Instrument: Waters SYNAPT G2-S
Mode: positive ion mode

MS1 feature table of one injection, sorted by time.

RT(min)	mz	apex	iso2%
11.27	848.849	3.4e3	-
11.27	375.212	3.2e3	-
11.27	645.324	2.7e3	-
11.42	425.303	6.6e3	-
11.48	427.318	7.8e3	-
11.48	381.313	5.6e3	-
11.48	189.163	4.5e3	-
11.48	600.324	4.4e3	-
11.54	201.163	9.9e3	-
11.54	161.132	8.8e3	-
11.54	187.148	8.5e3	-
11.54	141.070	8.4e3	-
11.54	131.086	8.1e3	-
11.54	143.086	8.0e3	-
11.54	147.117	7.9e3	-
11.54	133.101	7.9e3	-
11.54	287.199	6.9e3	-
11.54	221.153	6.1e3	-
11.54	155.085	6.1e3	-
11.54	175.148	6.0e3	-
11.54	107.086	5.6e3	-
11.54	233.153	3.6e3	-
11.63	357.277	6.0e3	-
11.63	606.313	5.8e3	-
11.63	621.298	3.3e3	-
11.63	373.196	3.2e3	-
11.63	553.114	2.8e3	-
11.63	177.163	2.2e3	-
11.63	217.158	2.1e3	-
11.69	534.315	8.6e3	-
11.69	209.153	3.3e3	-
11.69	399.212	2.9e3	-
11.69	457.292	2.7e3	-
11.69	272.936	2.2e3	-
11.77	597.338	9.5e3	-
11.77	331.188	2.2e3	-
11.77	507.269	1.3e3	-
11.84	577.278	8.8e3	-
11.84	843.653	7.6e3	-
11.84	844.054	7.6e3	-
11.84	419.291	7.0e3	-
11.84	844.250	6.1e3	-
11.84	582.314	5.7e3	-
11.84	253.194	5.1e3	-
11.84	469.329	4.3e3	-
11.84	546.348	4.3e3	-
11.84	427.282	4.2e3	-
11.84	409.272	3.7e3	-
11.84	395.292	3.5e3	-
11.84	355.187	2.8e3	-
11.84	263.162	2.2e3	-
11.84	848.522	1.6e3	-
11.92	558.314	9.3e3	-
11.92	423.287	8.5e3	-
11.92	510.316	6.5e3	-
11.92	350.253	6.5e3	-
11.92	285.184	4.9e3	-
11.92	441.296	4.2e3	-
11.92	585.335	3.7e3	-
11.92	413.264	3.5e3	-
11.92	277.142	1.7e3	-
11.98	538.285	8.7e3	-
11.98	333.203	7.3e3	-
11.98	407.292	7.1e3	-
11.98	491.111	6.8e3	37
11.98	441.335	6.7e3	-
11.98	279.122	5.7e3	-
11.98	196.975	4.5e3	-
11.98	133.065	4.4e3	-
11.98	315.194	3.5e3	-
11.98	475.260	1.9e3	-
11.98	555.290	1.7e3	-
12.04	383.217	8.5e3	-
12.04	532.299	5.6e3	-
12.04	481.288	4.8e3	-
12.04	325.215	3.5e3	-
12.04	165.048	2.9e3	-
12.04	226.985	2.9e3	-
12.04	563.294	2.8e3	-
12.04	280.096	2.3e3	-
12.04	100.957	2.1e3	-
12.04	214.967	1.8e3	-
12.13	315.052	8.5e3	-
12.13	443.274	7.1e3	-
12.13	194.959	6.1e3	-
12.13	548.292	5.2e3	-
12.13	343.224	4.5e3	-
12.13	361.199	3.3e3	-
12.13	273.005	3.0e3	-
12.13	139.988	2.8e3	-
12.13	645.332	2.8e3	-
12.13	795.509	2.6e3	-
12.13	755.535	1.9e3	-
12.13	265.179	1.7e3	-
12.13	238.001	1.7e3	-
12.13	219.173	1.5e3	-
12.13	621.329	1.5e3	-
12.19	538.347	8.5e3	-
12.19	423.324	7.3e3	-
12.19	253.996	6.9e3	-
12.19	221.081	4.9e3	-
12.19	848.535	4.3e3	-
12.19	830.559	4.1e3	-
12.19	349.197	3.5e3	-
12.19	363.153	3.4e3	-
12.19	819.508	2.4e3	-
12.19	321.241	2.4e3	-
12.19	722.477	2.2e3	-
12.19	824.548	1.9e3	-
12.19	301.074	1.7e3	-
12.27	299.200	5.9e3	-
12.27	317.210	4.4e3	-
12.27	329.248	2.7e3	-
12.27	293.208	2.3e3	-
12.34	415.319	7.7e3	-
12.34	690.351	6.0e3	-
12.34	657.251	4.5e3	-
12.42	640.287	2.0e3	-
12.48	542.284	3.0e3	-
12.48	227.179	2.3e3	-
12.48	117.070	1.9e3	-
12.54	203.179	9.8e3	-
12.63	524.367	9.5e3	-
12.63	387.287	7.7e3	-
12.63	659.248	1.6e3	-
12.69	195.029	9.3e3	-
12.69	639.285	8.5e3	-
12.69	237.075	7.6e3	-
12.69	179.034	7.0e3	-
12.69	153.003	6.5e3	-
12.69	240.097	5.8e3	-
12.69	134.993	5.7e3	-
12.69	137.009	3.5e3	-
12.69	371.183	2.7e3	-
12.69	283.262	2.6e3	-
12.69	197.044	2.5e3	-
12.83	155.011	8.5e3	-
12.83	258.109	6.8e3	-
12.83	534.352	5.9e3	-
13.04	374.268	9.8e3	-
13.04	562.310	9.8e3	-
13.04	133.086	5.8e3	-
13.04	703.569	2.6e3	-
13.13	129.069	4.4e3	-
13.19	429.318	3.2e3	-
13.27	808.509	3.5e3	-
13.33	558.399	9.3e3	-
13.33	819.509	7.7e3	-
13.33	736.487	6.1e3	-
13.33	818.570	3.6e3	-
13.33	740.459	3.0e3	-
13.33	789.605	2.4e3	-
13.33	439.823	2.1e3	-
13.42	788.504	9.0e3	-
13.42	496.373	9.0e3	-
13.42	769.552	8.5e3	-
13.42	824.513	8.1e3	-
13.42	492.362	6.7e3	-
13.42	461.835	5.9e3	-
13.42	768.485	5.4e3	-
13.42	135.117	5.1e3	-
13.42	123.117	4.1e3	-
13.42	243.210	3.9e3	-
13.42	840.487	3.1e3	-
13.42	842.579	2.8e3	-
13.54	525.333	8.1e3	-
13.54	843.655	3.7e3	-
13.63	834.499	3.9e3	-
13.63	751.571	3.3e3	-
13.63	816.565	2.9e3	-
13.63	808.156	2.0e3	-
13.69	772.543	6.6e3	-
13.69	482.403	5.4e3	-
13.69	465.376	5.2e3	-
13.69	758.520	4.4e3	-
13.69	808.085	4.0e3	-
13.69	808.127	3.7e3	-
13.69	807.227	3.7e3	-
13.69	806.813	3.2e3	-
13.69	808.248	3.0e3	-
13.69	807.094	2.4e3	-
13.77	185.132	9.9e3	-
13.77	133.101	8.1e3	-
13.77	121.101	6.3e3	-
13.77	480.379	5.6e3	-
13.77	808.186	4.0e3	-
13.77	829.473	3.7e3	-
13.77	808.067	3.6e3	-
13.77	810.521	3.5e3	-
13.77	808.047	3.4e3	-
13.77	807.177	2.3e3	-
13.84	501.292	9.4e3	-
13.84	719.458	8.8e3	-
13.84	686.434	7.3e3	-
13.84	741.444	6.5e3	-
13.84	671.497	6.4e3	-
13.84	806.914	5.5e3	-
13.84	576.399	5.4e3	-
13.84	836.509	5.2e3	-
13.84	807.968	4.9e3	-
